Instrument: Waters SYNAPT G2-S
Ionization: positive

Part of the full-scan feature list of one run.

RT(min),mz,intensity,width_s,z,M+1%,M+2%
5.98,1039.399,7.7e4,10,-,-,-
5.98,986.018,7.2e4,6,-,-,-
5.98,985.855,7.1e4,10,-,-,-
5.98,985.908,6.9e4,11,-,-,-
5.98,1168.949,5.5e4,5,2,166,-
5.98,1165.896,3.5e4,4,1,69,-
5.98,1111.253,2.0e4,12,-,-,-
5.98,1092.950,1.8e4,10,-,-,-
6.00,1040.405,1.3e5,8,-,-,-
6.00,1170.452,1.1e5,14,-,-,-
6.00,1170.516,1.0e5,12,-,-,-
6.00,1039.513,9.8e4,13,-,-,-
6.00,1102.021,8.0e4,7,-,-,-
6.00,1098.139,4.3e4,7,-,-,-
6.00,984.594,3.4e4,11,-,-,-
6.00,1033.405,3.0e4,3,-,-,-
6.00,1098.303,2.1e4,6,-,-,-
6.00,1168.140,2.1e4,5,-,-,-
6.00,1038.719,2.1e4,9,-,-,-
6.00,1092.655,2.0e4,8,-,-,-
6.00,1040.899,1.8e4,9,-,-,-
6.00,1098.727,1.8e4,8,1,106,-
6.00,1045.848,1.6e4,7,-,-,-
6.00,1168.379,1.5e4,8,-,-,-
6.02,1170.643,7.3e4,12,-,-,-
6.02,1100.900,4.7e4,13,-,-,-
6.02,1166.644,4.4e4,6,-,-,-
6.02,1097.366,3.1e4,5,-,-,-
6.02,1032.225,2.0e4,8,-,-,-
6.03,995.435,3.6e4,5,-,-,-
6.03,1170.952,2.5e4,10,-,-,-
6.03,1092.885,2.5e4,5,-,-,-
6.03,1099.891,2.1e4,9,-,-,-
6.03,1110.307,1.4e4,9,-,-,-
6.03,1108.141,1.3e4,9,-,-,-
6.05,1181.893,6.2e4,6,-,-,-
6.05,1176.579,1.6e4,10,2,107,-
6.07,1112.193,5.9e4,11,-,-,-
6.08,1168.893,2.5e4,14,-,-,-
6.08,1181.517,2.2e4,13,-,-,-
6.08,1092.776,2.1e4,10,-,-,-
6.10,1112.562,4.1e4,5,-,-,-
6.10,1050.466,2.4e4,5,-,-,-
6.14,1040.292,2.8e4,4,-,-,-
6.14,1097.588,2.5e4,4,-,-,-
6.14,1101.257,2.2e4,7,-,-,-
6.14,1040.118,1.4e4,4,-,-,-
6.14,1036.732,1.3e4,5,-,-,-
6.15,1181.820,1.0e4,3,-,-,-
6.15,1169.262,7.8e3,6,-,-,-
6.17,1101.421,3.8e4,5,-,-,-
6.17,1170.006,1.7e4,4,-,-,-
6.17,1100.836,7.2e3,4,-,-,-
6.17,1040.238,5.3e3,20,-,-,-
6.19,985.432,1.8e4,5,-,-,-
6.19,982.325,8.9e3,4,-,-,-
6.19,985.947,7.9e3,6,-,-,-
6.22,1101.480,6.5e3,23,-,-,-
6.25,1181.894,2.1e4,4,-,-,-
6.25,1170.622,1.4e4,4,-,-,-
6.25,1181.449,1.2e4,6,2,82,-
6.25,1181.709,1.2e4,5,-,-,-
6.25,1170.212,1.1e4,7,-,-,-
6.25,1169.456,8.3e3,5,-,-,-
6.25,1170.770,7.8e3,4,-,-,-
6.27,218.154,4.9e4,4,-,-,-
6.27,1050.743,2.6e4,5,-,-,-
6.27,1036.838,1.9e4,4,-,-,-
6.27,1039.624,1.2e4,4,1,88,-
6.27,1039.402,1.1e4,4,-,-,-
6.27,1037.060,1.0e4,4,-,-,-
6.27,1039.558,9.8e3,4,-,-,-
6.27,1039.733,9.4e3,5,1,26,-
6.28,985.691,7.8e3,8,-,-,-
6.30,985.647,3.4e4,4,-,-,-
6.30,984.904,2.4e4,6,-,-,-
6.30,985.799,1.9e4,8,-,-,-
6.30,982.267,1.3e4,6,-,-,-
6.30,984.742,1.3e4,5,-,-,-
6.30,1100.942,1.2e4,4,-,-,-
6.30,1100.300,1.1e4,4,-,-,-
6.30,1112.313,7.4e3,4,-,-,-
6.30,1112.558,5.5e3,4,-,-,-
6.35,985.590,3.7e4,4,-,-,-
6.35,982.173,1.9e4,5,-,-,-
6.35,985.855,8.5e3,8,-,-,-
6.35,985.957,5.7e3,5,-,-,-
6.39,1101.186,2.2e4,5,-,-,-
6.39,1097.494,2.0e4,7,-,-,-
6.39,1097.722,2.0e4,5,-,-,-
6.39,1036.784,2.0e4,5,-,-,-
6.39,1101.660,1.8e4,4,-,-,-
6.39,1101.427,1.8e4,5,-,-,-
6.39,1097.654,1.5e4,5,-,-,-
6.39,1040.461,1.4e4,5,-,-,-
6.39,1101.302,1.3e4,5,-,-,-
6.39,1039.453,1.2e4,5,-,-,-
6.39,1097.900,9.6e3,6,-,-,-
6.39,1101.893,8.0e3,6,-,-,-
6.39,1112.551,7.9e3,5,-,-,-
6.39,1112.191,7.8e3,6,-,-,-
6.39,1036.903,6.6e3,8,-,-,-
6.39,1098.011,6.4e3,5,-,-,-
6.39,1037.116,5.9e3,4,-,-,-
6.39,1100.494,5.5e3,9,-,-,-
6.40,1101.715,1.3e4,5,-,-,-
6.40,1100.359,1.3e4,6,-,-,-
6.40,1112.306,9.2e3,7,-,-,-
6.40,1100.653,6.9e3,6,-,-,-
6.42,1039.621,1.7e4,4,-,-,-
6.42,1039.510,1.6e4,6,-,-,-
6.42,1040.177,1.3e4,10,2,93,-
6.42,1040.564,5.8e3,6,-,-,-
6.50,1101.666,3.3e4,5,-,-,-
6.50,1097.595,1.3e4,5,-,-,-
6.50,1181.708,1.2e4,5,-,-,-
6.50,1181.891,1.0e4,5,-,-,-
6.50,1100.358,9.9e3,5,-,-,-
6.50,1101.848,9.9e3,6,-,-,-
6.50,1100.596,8.2e3,5,-,-,-
6.50,1177.321,7.5e3,9,-,-,-
6.50,1101.961,6.2e3,8,-,-,-
6.50,1098.126,6.1e3,5,-,-,-
6.52,982.113,1.5e4,9,-,-,-
6.52,985.646,1.0e4,7,-,-,-
6.52,982.436,8.0e3,5,-,-,-
6.52,982.547,5.5e3,10,-,-,-
6.60,985.484,2.0e4,7,-,-,-
6.62,1036.901,1.2e4,5,-,-,-
6.62,1040.510,7.7e3,4,-,-,-
6.64,1101.354,1.7e4,6,-,-,-
6.64,1101.540,1.4e4,4,-,-,-
6.64,1100.409,1.4e4,5,-,-,-
6.64,1097.892,1.3e4,4,-,-,-
6.64,1101.072,1.1e4,6,-,-,-
6.64,1097.787,1.1e4,5,-,-,-
6.64,1101.186,6.3e3,6,-,-,-
6.67,1181.819,1.8e4,4,-,-,-
6.67,1181.647,5.6e3,7,-,-,-
6.72,1100.480,2.1e4,6,-,-,-
6.72,1097.424,8.8e3,7,-,-,-
6.72,1100.540,6.9e3,5,1,21,-
6.72,1097.840,5.8e3,7,-,-,-
6.84,943.525,2.9e4,3,-,-,-
6.94,1170.844,9.7e3,10,-,-,-
6.94,1169.366,7.2e3,7,-,-,-
6.94,1169.259,6.4e3,4,-,-,-
6.94,1170.318,6.2e3,5,-,-,-
6.94,1170.453,5.7e3,5,-,-,-
6.98,240.232,1.2e4,4,-,-,-
7.19,376.259,8.6e3,3,1,18,-
7.24,346.169,7.5e3,8,1,19,-
7.26,230.248,1.9e4,5,1,15,-
7.41,453.167,1.4e4,3,-,-,-
7.51,268.264,7.3e3,5,-,-,-
7.63,354.285,1.5e4,3,1,21,-
7.63,175.133,6.6e3,3,1,7,-
7.63,103.076,6.5e3,3,-,-,-
7.71,304.300,2.5e4,3,1,20,-
7.73,258.279,1.4e4,6,1,18,-
7.95,520.339,1.8e5,3,1,23,-
8.02,332.331,9.4e4,4,1,20,2
8.11,365.136,1.0e4,6,1,23,-
8.13,332.332,4.2e5,4,1,21,2
8.13,240.269,8.9e3,3,1,17,-
8.15,402.358,2.6e4,4,1,23,-
8.16,421.232,2.4e4,3,-,-,-
8.18,496.340,1.1e5,3,1,22,4
8.18,489.209,1.2e4,3,1,23,-
8.18,505.183,1.1e4,3,1,23,-
8.18,644.457,1.0e4,9,1,34,9
8.18,688.484,7.3e3,7,1,35,9
8.18,473.308,5.9e3,4,1,24,-
8.18,395.206,5.3e3,4,1,24,-
8.20,335.125,1.2e4,4,-,-,-
8.20,600.432,1.2e4,8,1,33,8
8.20,351.099,9.8e3,3,-,-,-
8.20,227.201,5.4e3,9,1,14,-
8.22,284.331,4.3e4,4,1,19,-
8.22,517.335,9.4e3,4,1,25,-
8.22,556.405,7.2e3,8,1,31,7
8.22,495.353,5.6e3,5,-,-,-
8.30,326.378,3.3e4,4,1,20,-
8.32,522.355,2.1e4,3,1,23,5
8.34,482.360,9.3e3,4,1,27,-
8.40,360.363,2.2e4,6,1,26,-
8.45,227.201,5.9e3,4,1,17,-
8.50,360.362,1.1e5,4,1,22,2
8.54,430.389,1.5e4,3,1,29,-
8.60,312.363,8.0e3,5,1,22,-
8.74,600.468,7.0e3,4,1,29,-
8.75,556.441,1.2e4,4,-,-,-
8.77,468.389,1.3e4,4,1,25,-
8.77,512.415,1.0e4,3,1,31,7
8.77,297.240,6.6e3,3,1,15,-
8.79,363.310,1.2e4,4,1,21,-
8.79,407.336,7.7e3,3,1,26,-
8.84,269.100,1.3e4,3,1,16,-
8.84,388.394,7.6e3,4,1,28,-
8.97,311.256,5.6e3,6,1,21,-
